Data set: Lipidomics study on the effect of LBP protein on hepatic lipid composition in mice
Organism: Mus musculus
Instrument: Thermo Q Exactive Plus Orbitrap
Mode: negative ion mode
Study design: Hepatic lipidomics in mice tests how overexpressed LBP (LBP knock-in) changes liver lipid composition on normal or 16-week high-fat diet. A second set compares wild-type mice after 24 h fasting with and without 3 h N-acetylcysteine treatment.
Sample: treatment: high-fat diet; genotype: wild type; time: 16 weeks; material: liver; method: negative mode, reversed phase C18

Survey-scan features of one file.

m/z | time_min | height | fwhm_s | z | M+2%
802.2438 | 1.60 | 7.6e4 | 10 | - | -
211.0957 | 1.60 | 6.9e4 | 11 | - | -
740.3117 | 1.60 | 5.9e4 | 7 | - | -
213.0133 | 1.60 | 5.4e4 | 16 | - | -
553.3098 | 1.60 | 5.3e4 | 7 | - | -
632.3524 | 1.62 | 2.8e5 | 10 | 1 | -
740.2750 | 1.62 | 2.3e5 | 14 | 1 | -
608.2359 | 1.62 | 2.1e5 | 12 | - | -
718.2837 | 1.62 | 2.0e5 | 12 | - | -
724.3008 | 1.62 | 1.8e5 | 13 | 1 | -
578.2984 | 1.62 | 1.6e5 | 10 | 1 | -
557.2845 | 1.62 | 1.1e5 | 6 | - | -
742.2835 | 1.62 | 1.0e5 | 17 | - | -
660.2495 | 1.62 | 1.0e5 | 12 | - | -
570.2785 | 1.62 | 9.3e4 | 11 | - | -
786.2700 | 1.62 | 8.7e4 | 9 | - | -
667.3359 | 1.62 | 7.9e4 | 5 | - | -
808.2622 | 1.62 | 7.7e4 | 9 | - | -
229.9504 | 1.62 | 7.7e4 | 25 | - | -
474.2596 | 1.62 | 7.6e4 | 10 | - | -
421.2962 | 1.62 | 6.9e4 | 16 | - | -
552.2696 | 1.64 | 1.8e5 | 11 | - | -
215.0201 | 1.64 | 1.6e5 | 49 | - | -
654.2316 | 1.64 | 1.4e5 | 10 | - | -
646.2846 | 1.64 | 8.5e4 | 12 | - | -
219.0853 | 1.64 | 7.9e4 | 17 | - | -
202.0127 | 1.64 | 7.0e4 | 28 | - | -
533.2852 | 1.64 | 7.0e4 | 8 | - | -
318.9045 | 1.64 | 5.7e4 | 16 | - | -
215.1633 | 1.64 | 4.8e4 | 36 | - | -
528.3058 | 1.66 | 2.5e5 | 10 | 1 | -
301.5401 | 1.66 | 1.8e5 | 17 | - | -
1043.6046 | 1.66 | 1.2e5 | 8 | 1 | -
319.2255 | 1.66 | 9.9e4 | 9 | - | -
756.2483 | 1.66 | 7.9e4 | 9 | - | -
233.9910 | 1.66 | 6.7e4 | 37 | - | -
241.0235 | 1.66 | 6.6e4 | 43 | - | -
217.1060 | 1.66 | 6.0e4 | 45 | - | -
269.1374 | 1.66 | 6.0e4 | 14 | - | -
279.0873 | 1.66 | 5.5e4 | 12 | - | -
249.0178 | 1.66 | 5.0e4 | 18 | - | -
584.2364 | 1.68 | 3.2e5 | 11 | 1 | -
608.3533 | 1.68 | 2.6e5 | 13 | 1 | -
652.2228 | 1.68 | 2.0e5 | 11 | 1 | -
762.2714 | 1.68 | 1.3e5 | 12 | - | -
295.0819 | 1.68 | 9.7e4 | 25 | - | -
680.3404 | 1.68 | 9.6e4 | 11 | - | -
314.2396 | 1.68 | 9.1e4 | 19 | - | -
303.2305 | 1.68 | 9.0e4 | 9 | - | -
606.2984 | 1.68 | 8.9e4 | 11 | - | -
722.2171 | 1.68 | 8.8e4 | 9 | - | -
700.3375 | 1.68 | 8.4e4 | 10 | - | -
281.0341 | 1.68 | 7.0e4 | 20 | - | -
640.2875 | 1.68 | 6.8e4 | 13 | - | -
312.2240 | 1.68 | 5.4e4 | 27 | - | -
225.1476 | 1.68 | 5.0e4 | 25 | - | -
648.2881 | 1.70 | 3.3e5 | 13 | - | -
504.3059 | 1.70 | 3.1e5 | 12 | 1 | -
636.2495 | 1.70 | 2.9e5 | 13 | 1 | -
700.3012 | 1.70 | 2.5e5 | 13 | 1 | -
716.2745 | 1.70 | 1.8e5 | 15 | - | -
612.2882 | 1.70 | 1.3e5 | 8 | - | -
784.2614 | 1.70 | 1.3e5 | 12 | - | -
842.3887 | 1.70 | 1.2e5 | 8 | - | -
778.2443 | 1.70 | 1.0e5 | 11 | - | -
676.3405 | 1.70 | 9.8e4 | 11 | - | -
643.3367 | 1.70 | 9.1e4 | 15 | - | -
720.2098 | 1.70 | 9.0e4 | 12 | - | -
768.2884 | 1.70 | 8.9e4 | 8 | - | -
229.1062 | 1.70 | 7.8e4 | 52 | - | -
275.0178 | 1.70 | 7.6e4 | 11 | - | -
337.2025 | 1.70 | 7.2e4 | 9 | - | -
710.2564 | 1.70 | 6.7e4 | 13 | - | -
277.9710 | 1.70 | 6.2e4 | 43 | - | -
217.0278 | 1.73 | 2.3e5 | 36 | - | -
694.2840 | 1.73 | 1.8e5 | 9 | - | -
630.2322 | 1.73 | 1.7e5 | 12 | 1 | -
616.2892 | 1.73 | 9.5e4 | 15 | - | -
279.0369 | 1.73 | 8.1e4 | 23 | - | -
559.3009 | 1.73 | 7.6e4 | 5 | - | -
580.2943 | 1.73 | 5.4e4 | 10 | - | -
214.9502 | 1.73 | 5.1e4 | 51 | - | -
339.1974 | 1.75 | 3.2e5 | 13 | - | -
528.2693 | 1.75 | 2.5e5 | 9 | 1 | -
554.2982 | 1.75 | 1.6e5 | 15 | - | -
469.0180 | 1.75 | 1.4e5 | 47 | - | -
698.2189 | 1.75 | 1.3e5 | 11 | - | -
328.0561 | 1.75 | 1.1e5 | 35 | - | -
704.2361 | 1.75 | 1.0e5 | 9 | - | -
639.2725 | 1.75 | 9.6e4 | 9 | - | -
558.2331 | 1.75 | 7.5e4 | 13 | - | -
241.1790 | 1.75 | 6.4e4 | 33 | - | -
551.1691 | 1.75 | 5.7e4 | 19 | - | -
496.2647 | 1.77 | 2.2e5 | 14 | 1 | -
378.0864 | 1.77 | 9.5e4 | 21 | - | -
268.0749 | 1.77 | 7.8e4 | 11 | - | -
560.2349 | 1.77 | 7.3e4 | 15 | - | -
628.2221 | 1.77 | 6.1e4 | 5 | - | -
309.1688 | 1.77 | 6.1e4 | 15 | - | -
220.0237 | 1.77 | 6.0e4 | 11 | - | -
295.0229 | 1.77 | 5.9e4 | 19 | - | -
526.3117 | 1.80 | 2.0e5 | 11 | - | -
404.1019 | 1.80 | 1.3e5 | 20 | - | -
360.9715 | 1.80 | 1.0e5 | 19 | - | -
253.9633 | 1.80 | 1.0e5 | 44 | - | -
612.2505 | 1.80 | 8.5e4 | 15 | - | -
229.9963 | 1.80 | 7.6e4 | 39 | - | -
271.1167 | 1.80 | 5.9e4 | 11 | - | -
551.2561 | 1.80 | 5.9e4 | 10 | - | -
478.8492 | 1.80 | 5.1e4 | 15 | - | -
273.1323 | 1.80 | 5.0e4 | 14 | - | -
205.0499 | 1.80 | 4.9e4 | 14 | - | -
504.1614 | 1.80 | 4.8e4 | 10 | - | -
574.8895 | 1.80 | 4.6e4 | 14 | - | -
658.3293 | 1.82 | 1.5e5 | 14 | 1 | -
354.9545 | 1.82 | 1.4e5 | 43 | - | -
323.9762 | 1.82 | 8.0e4 | 16 | - | -
332.9195 | 1.82 | 6.1e4 | 14 | - | -
726.3153 | 1.82 | 5.8e4 | 12 | - | -
208.9517 | 1.82 | 5.1e4 | 8 | - | -
205.0237 | 1.82 | 4.7e4 | 16 | - | -
462.2654 | 1.84 | 1.8e5 | 10 | 1 | -
615.3462 | 1.84 | 1.4e5 | 15 | - | -
484.9118 | 1.84 | 4.9e4 | 14 | - | -
281.1737 | 1.84 | 4.9e4 | 14 | - | -
552.3273 | 1.86 | 1.1e5 | 12 | 1 | -
525.3617 | 1.86 | 6.8e4 | 7 | - | -
306.9663 | 1.86 | 5.4e4 | 9 | - | -
370.9720 | 1.86 | 4.6e4 | 12 | - | -
318.7349 | 1.89 | 4.2e5 | 12 | - | -
247.8078 | 1.89 | 1.1e5 | 14 | - | -
249.8059 | 1.89 | 5.4e4 | 8 | - | -
526.2904 | 1.91 | 3.8e5 | 15 | 1 | -
530.8629 | 1.91 | 7.4e4 | 12 | - | -
502.2912 | 1.93 | 2.4e5 | 15 | 1 | -
462.8760 | 1.93 | 8.4e4 | 24 | - | -
524.8454 | 1.93 | 6.0e4 | 15 | - | -
508.8725 | 1.93 | 5.6e4 | 15 | - | -
570.2775 | 1.93 | 5.5e4 | 8 | - | -
422.9419 | 1.95 | 1.2e5 | 25 | - | -
585.3010 | 1.95 | 1.2e5 | 9 | - | -
384.9326 | 1.95 | 6.0e4 | 14 | - | -
316.8848 | 1.95 | 4.9e4 | 18 | - | -
214.9982 | 1.98 | 1.0e5 | 8 | - | -
348.9377 | 1.98 | 8.4e4 | 37 | - | -
464.2750 | 1.98 | 5.7e4 | 5 | - | -
299.9170 | 2.00 | 8.6e4 | 8 | - | -
554.2849 | 2.00 | 6.4e4 | 8 | - | -
616.3577 | 2.02 | 1.0e5 | 7 | - | -
457.3141 | 2.02 | 9.4e4 | 9 | - | -
254.9149 | 2.02 | 8.5e4 | 26 | - | -
431.2619 | 2.02 | 5.6e4 | 8 | - | -
598.2852 | 2.04 | 3.4e5 | 12 | 1 | 44
760.2621 | 2.04 | 2.9e5 | 11 | 1 | -
806.2584 | 2.04 | 2.8e5 | 15 | 1 | -
660.2775 | 2.04 | 2.1e5 | 12 | - | -
822.2314 | 2.04 | 1.7e5 | 15 | - | -
654.3067 | 2.04 | 1.5e5 | 12 | 1 | -
377.2701 | 2.04 | 1.0e5 | 27 | - | -
511.2873 | 2.04 | 7.4e4 | 7 | - | -
687.3228 | 2.04 | 6.9e4 | 5 | - | -
850.2843 | 2.04 | 6.7e4 | 7 | - | -
652.3411 | 2.07 | 2.2e5 | 12 | - | -
666.2721 | 2.07 | 1.9e5 | 14 | - | -
720.3274 | 2.07 | 1.4e5 | 15 | - | -
687.2599 | 2.07 | 1.3e5 | 11 | - | -
624.3479 | 2.07 | 1.1e5 | 20 | - | -
776.2278 | 2.07 | 1.1e5 | 8 | - | -
540.1014 | 2.07 | 1.0e5 | 7 | - | -
727.2587 | 2.07 | 8.6e4 | 12 | - | -
838.2009 | 2.07 | 8.5e4 | 8 | - | -
594.3379 | 2.07 | 7.3e4 | 20 | - | -
890.2167 | 2.07 | 7.0e4 | 10 | - | -
734.2579 | 2.07 | 6.8e4 | 20 | - | -
692.2751 | 2.09 | 4.3e5 | 14 | 1 | -
619.3359 | 2.09 | 1.9e5 | 11 | - | -
528.3059 | 2.09 | 1.8e5 | 11 | - | -
812.2752 | 2.09 | 1.7e5 | 15 | - | -
1171.6280 | 2.09 | 1.7e5 | 10 | 1 | -
557.3170 | 2.09 | 1.7e5 | 14 | - | -
685.2497 | 2.09 | 1.7e5 | 12 | - | -
874.2444 | 2.09 | 1.2e5 | 12 | - | -
641.3742 | 2.09 | 1.2e5 | 12 | - | -
828.2490 | 2.09 | 1.2e5 | 11 | - | -
310.1120 | 2.09 | 9.7e4 | 11 | - | -
788.3157 | 2.09 | 7.9e4 | 8 | - | -
708.2393 | 2.11 | 2.5e5 | 11 | - | -
754.2431 | 2.11 | 2.4e5 | 11 | - | -
1061.6728 | 2.11 | 2.4e5 | 14 | - | -
301.5441 | 2.11 | 1.9e5 | 10 | - | -
722.2945 | 2.11 | 1.2e5 | 11 | - | -
782.2966 | 2.11 | 1.2e5 | 5 | - | -
257.1375 | 2.11 | 1.2e5 | 51 | - | -
868.2285 | 2.11 | 9.5e4 | 10 | - | -
204.9915 | 2.11 | 7.3e4 | 59 | - | -
800.2401 | 2.11 | 6.9e4 | 11 | - | -
640.2509 | 2.13 | 1.8e5 | 12 | - | -
221.0228 | 2.13 | 1.4e5 | 18 | - | -
753.2345 | 2.13 | 9.4e4 | 11 | - | -
443.2982 | 2.13 | 8.9e4 | 40 | - | -
947.6071 | 2.16 | 3.3e5 | 8 | 1 | -
638.3637 | 2.16 | 1.6e5 | 16 | 1 | -
495.3769 | 2.16 | 1.5e5 | 7 | - | -
764.2870 | 2.16 | 1.3e5 | 18 | - | -
1015.5922 | 2.16 | 1.3e5 | 5 | - | -
618.3052 | 2.16 | 1.1e5 | 8 | - | -
588.2496 | 2.18 | 3.5e5 | 11 | 1 | -
702.3165 | 2.18 | 2.9e5 | 14 | 1 | -
295.2254 | 2.18 | 2.9e5 | 20 | 1 | -
582.2328 | 2.18 | 2.7e5 | 11 | - | -
506.3215 | 2.18 | 2.6e5 | 14 | 1 | -
650.2200 | 2.18 | 2.2e5 | 9 | - | -
536.2359 | 2.18 | 1.2e5 | 7 | - | -
207.0491 | 2.18 | 9.8e4 | 7 | - | -
222.0477 | 2.18 | 8.4e4 | 42 | - | -
604.2237 | 2.18 | 8.3e4 | 8 | - | -
329.2312 | 2.18 | 6.7e4 | 41 | - | -
632.3381 | 2.20 | 1.6e5 | 11 | - | -
696.2999 | 2.20 | 1.6e5 | 18 | - | -
552.1989 | 2.20 | 1.1e5 | 9 | - | -
770.3037 | 2.20 | 1.1e5 | 19 | - | -
610.3682 | 2.20 | 1.1e5 | 12 | - | -
556.3147 | 2.20 | 1.1e5 | 15 | - | -
650.3045 | 2.20 | 1.1e5 | 9 | - | -
973.6208 | 2.22 | 1.4e5 | 12 | - | -
656.2364 | 2.22 | 1.3e5 | 9 | - | -
1094.6452 | 2.22 | 9.3e4 | 8 | - | -
214.9502 | 2.22 | 5.4e4 | 34 | - | -
243.1582 | 2.25 | 1.2e5 | 28 | - | -
506.2851 | 2.25 | 1.2e5 | 11 | - | -
239.0904 | 2.25 | 8.2e4 | 9 | - | -
267.1945 | 2.25 | 8.1e4 | 11 | - | -
835.2157 | 2.25 | 8.1e4 | 12 | - | -
293.0462 | 2.25 | 8.0e4 | 15 | - | -
292.9847 | 2.25 | 7.9e4 | 30 | - | -
229.9963 | 2.25 | 6.5e4 | 41 | - | -
243.1946 | 2.25 | 4.9e4 | 19 | - | -
592.3580 | 2.27 | 1.5e5 | 19 | 1 | -
698.2304 | 2.27 | 1.1e5 | 11 | - | -
562.2515 | 2.27 | 1.1e5 | 9 | - | -
871.2624 | 2.27 | 9.6e4 | 9 | - | -
819.2462 | 2.27 | 7.6e4 | 9 | - | -
658.3536 | 2.27 | 7.2e4 | 11 | - | -
312.2240 | 2.27 | 6.8e4 | 28 | - | -
281.1738 | 2.27 | 6.3e4 | 22 | - | -
614.2654 | 2.29 | 4.2e5 | 13 | 1 | -
729.2737 | 2.29 | 3.3e5 | 11 | 1 | -
797.2608 | 2.29 | 2.4e5 | 11 | 1 | -
767.2280 | 2.29 | 1.3e5 | 11 | - | -
404.1016 | 2.29 | 1.3e5 | 20 | - | -
657.2746 | 2.29 | 1.2e5 | 9 | - | -
390.2656 | 2.29 | 1.2e5 | 12 | - | -
751.2620 | 2.29 | 1.1e5 | 9 | - | -
590.3035 | 2.29 | 9.9e4 | 9 | - | -
630.2375 | 2.29 | 7.6e4 | 9 | - | -
211.0957 | 2.29 | 7.6e4 | 31 | - | -
253.9633 | 2.29 | 7.2e4 | 19 | - | -
933.2349 | 2.29 | 7.0e4 | 8 | - | -
214.1430 | 2.29 | 6.2e4 | 11 | - | -
262.1357 | 2.29 | 5.3e4 | 12 | - | -
608.2488 | 2.31 | 2.7e5 | 13 | 1 | -
803.2774 | 2.31 | 1.9e5 | 11 | 1 | -
676.2344 | 2.31 | 1.9e5 | 12 | - | -
682.2543 | 2.31 | 1.6e5 | 23 | - | -
599.3735 | 2.31 | 1.4e5 | 7 | - | -
469.0178 | 2.31 | 1.2e5 | 18 | - | -
683.2772 | 2.31 | 1.2e5 | 13 | - | -
865.2475 | 2.31 | 1.1e5 | 9 | - | -
719.2646 | 2.31 | 1.1e5 | 11 | - | -
744.2214 | 2.31 | 1.1e5 | 16 | - | -
598.2404 | 2.31 | 1.0e5 | 9 | - | -
578.2167 | 2.31 | 8.1e4 | 15 | - | -
239.1270 | 2.31 | 7.6e4 | 38 | - | -
646.2031 | 2.31 | 7.2e4 | 15 | - | -
568.2633 | 2.31 | 6.2e4 | 12 | - | -
486.3490 | 2.31 | 5.6e4 | 22 | - | -
213.0133 | 2.31 | 4.7e4 | 9 | - | -
714.1891 | 2.31 | 4.6e4 | 14 | - | -
664.4156 | 2.34 | 2.4e5 | 11 | 1 | -
699.2396 | 2.34 | 1.2e5 | 12 | - | -
697.2827 | 2.34 | 1.1e5 | 9 | - | -
360.9716 | 2.34 | 5.8e4 | 15 | - | -
254.9739 | 2.34 | 5.5e4 | 20 | - | -
400.9064 | 2.34 | 4.6e4 | 33 | - | -
215.1634 | 2.34 | 4.5e4 | 43 | - | -
697.3526 | 2.36 | 1.0e5 | 12 | - | -
812.2080 | 2.36 | 7.7e4 | 8 | - | -
684.4047 | 2.36 | 7.2e4 | 10 | - | -
215.0238 | 2.36 | 6.3e4 | 24 | - | -
698.4207 | 2.38 | 8.8e4 | 7 | - | -
249.8060 | 2.38 | 8.1e4 | 38 | - | -
342.1101 | 2.38 | 5.2e4 | 10 | - | -
539.1350 | 2.40 | 7.6e4 | 26 | - | -
207.0493 | 2.40 | 6.7e4 | 15 | - | -
511.3008 | 2.43 | 2.8e5 | 12 | 1 | -
655.4176 | 2.43 | 2.1e5 | 10 | 1 | -
526.3481 | 2.43 | 1.3e5 | 11 | 1 | -
422.9419 | 2.43 | 9.7e4 | 18 | - | -
622.3312 | 2.43 | 9.6e4 | 11 | - | -
297.9835 | 2.43 | 4.8e4 | 33 | - | -
299.1842 | 2.43 | 4.8e4 | 42 | - | -
701.4227 | 2.45 | 7.8e4 | 11 | - | -
356.9198 | 2.45 | 5.0e4 | 38 | - | -
472.8307 | 2.47 | 3.6e5 | 6 | - | -
388.8712 | 2.47 | 3.3e5 | 167 | - | -
307.8540 | 2.47 | 1.5e5 | 6 | - | -
540.8184 | 2.47 | 1.4e5 | 9 | - | -
318.9049 | 2.47 | 7.4e4 | 9 | - | -
450.8416 | 2.47 | 7.1e4 | 14 | - | -
518.8281 | 2.47 | 7.1e4 | 14 | - | -
324.9216 | 2.47 | 7.1e4 | 16 | - | -
386.8920 | 2.47 | 5.7e4 | 12 | - | -
400.8452 | 2.47 | 5.4e4 | 29 | - | -
586.8163 | 2.50 | 5.9e4 | 30 | - | -
504.3066 | 2.50 | 5.9e4 | 12 | - | -
310.8556 | 2.50 | 5.6e4 | 29 | - | -
392.9087 | 2.50 | 5.6e4 | 16 | - | -
436.2805 | 2.52 | 1.3e5 | 11 | 1 | -
552.3637 | 2.52 | 9.4e4 | 11 | 1 | -
466.2908 | 2.56 | 2.5e5 | 12 | 1 | -
514.2809 | 2.56 | 1.6e5 | 5 | - | -
279.0370 | 2.56 | 8.1e4 | 7 | - | -
711.2154 | 2.56 | 7.2e4 | 23 | - | -
333.0917 | 2.56 | 5.6e4 | 12 | - | -
312.2521 | 2.56 | 5.2e4 | 9 | - | -
335.0588 | 2.58 | 5.0e4 | 33 | - | -
490.9291 | 2.61 | 6.5e4 | 35 | - | -
368.8869 | 2.61 | 6.5e4 | 38 | - | -
498.8463 | 2.61 | 5.5e4 | 10 | - | -
534.2784 | 2.61 | 5.1e4 | 8 | - | -
462.2959 | 2.61 | 4.9e4 | 10 | - | -
471.3773 | 2.63 | 9.2e4 | 10 | - | -
762.4134 | 2.63 | 7.6e4 | 14 | 1 | -
306.9170 | 2.63 | 7.4e4 | 41 | - | -
236.0133 | 2.63 | 7.1e4 | 69 | - | -
384.8724 | 2.63 | 6.2e4 | 34 | - | -
461.3489 | 2.63 | 5.6e4 | 8 | - | -
463.2882 | 2.63 | 4.7e4 | 14 | - | -
553.2841 | 2.65 | 7.0e4 | 10 | - | -
322.9021 | 2.65 | 5.5e4 | 31 | - | -
570.8429 | 2.65 | 4.9e4 | 30 | - | -
483.3773 | 2.65 | 4.5e4 | 8 | - | -
316.8850 | 2.67 | 8.6e4 | 43 | - | -
613.3323 | 2.67 | 6.5e4 | 15 | - | -
644.8471 | 2.67 | 4.9e4 | 26 | - | -
386.1281 | 2.72 | 1.7e5 | 4 | - | -
323.9763 | 2.72 | 9.1e4 | 7 | - | -
313.9476 | 2.72 | 4.7e4 | 7 | - | -
534.8007 | 2.72 | 4.7e4 | 8 | - | -
804.5706 | 2.74 | 1.4e5 | 5 | - | -
636.3835 | 2.79 | 8.6e4 | 8 | 1 | -
720.4416 | 2.79 | 4.8e4 | 15 | - | -
550.8601 | 2.79 | 4.5e4 | 22 | - | -
514.3828 | 2.81 | 3.2e5 | 10 | 1 | -
487.3643 | 2.81 | 2.5e5 | 11 | 1 | 39
214.9982 | 2.81 | 9.0e4 | 29 | - | -
582.8775 | 2.81 | 7.8e4 | 31 | - | -
598.8509 | 2.81 | 6.1e4 | 45 | - | -
211.8809 | 2.81 | 6.0e4 | 34 | - | -
424.9085 | 2.81 | 5.8e4 | 24 | - | -
660.8202 | 2.81 | 5.4e4 | 5 | - | -
402.8821 | 2.84 | 6.7e4 | 13 | - | -
520.9067 | 2.84 | 4.8e4 | 5 | - | -
565.3797 | 2.86 | 5.8e4 | 12 | - | -
541.4188 | 2.86 | 4.8e4 | 11 | - | -
221.0228 | 2.88 | 1.7e5 | 22 | - | -
564.3275 | 2.88 | 1.3e5 | 7 | - | -
493.2387 | 2.88 | 1.1e5 | 30 | - | -
326.2679 | 2.88 | 6.7e4 | 10 | - | -
826.5554 | 2.90 | 2.3e5 | 5 | - | -
201.0361 | 2.90 | 7.7e4 | 21 | - | -
918.2480 | 2.90 | 7.2e4 | 8 | - | -
652.3788 | 2.90 | 5.6e4 | 18 | - | -
714.2876 | 2.93 | 3.0e5 | 11 | 1 | 22
1091.7195 | 2.93 | 2.4e5 | 8 | 1 | -
652.3198 | 2.93 | 2.2e5 | 12 | 1 | -
720.3063 | 2.93 | 1.9e5 | 8 | 1 | -
1159.7076 | 2.93 | 1.3e5 | 7 | - | -
694.3040 | 2.93 | 1.3e5 | 7 | - | -
688.3085 | 2.93 | 1.2e5 | 9 | - | -
788.2929 | 2.93 | 1.2e5 | 9 | - | -
668.2826 | 2.93 | 1.2e5 | 8 | - | -
228.9582 | 2.93 | 1.1e5 | 29 | - | -
713.2816 | 2.93 | 1.1e5 | 15 | - | -
682.3386 | 2.93 | 1.0e5 | 11 | - | -
341.2673 | 2.93 | 7.1e4 | 27 | - | -
762.2916 | 2.93 | 6.7e4 | 9 | - | -
272.2294 | 2.93 | 6.3e4 | 62 | - | -
271.1168 | 2.93 | 5.5e4 | 38 | - | -
322.8841 | 2.93 | 4.8e4 | 20 | - | -
755.2906 | 2.93 | 4.8e4 | 7 | - | -
275.1481 | 2.93 | 4.6e4 | 49 | - | -
772.3199 | 2.95 | 3.7e5 | 14 | 1 | -
766.3032 | 2.95 | 3.3e5 | 12 | 1 | -
834.2899 | 2.95 | 2.9e5 | 9 | - | -
558.3294 | 2.95 | 2.6e5 | 11 | 1 | 38
620.3205 | 2.95 | 2.0e5 | 12 | - | -
626.3173 | 2.95 | 1.8e5 | 12 | - | -
840.3065 | 2.95 | 1.6e5 | 9 | 1 | -
736.2700 | 2.95 | 1.6e5 | 12 | 1 | -
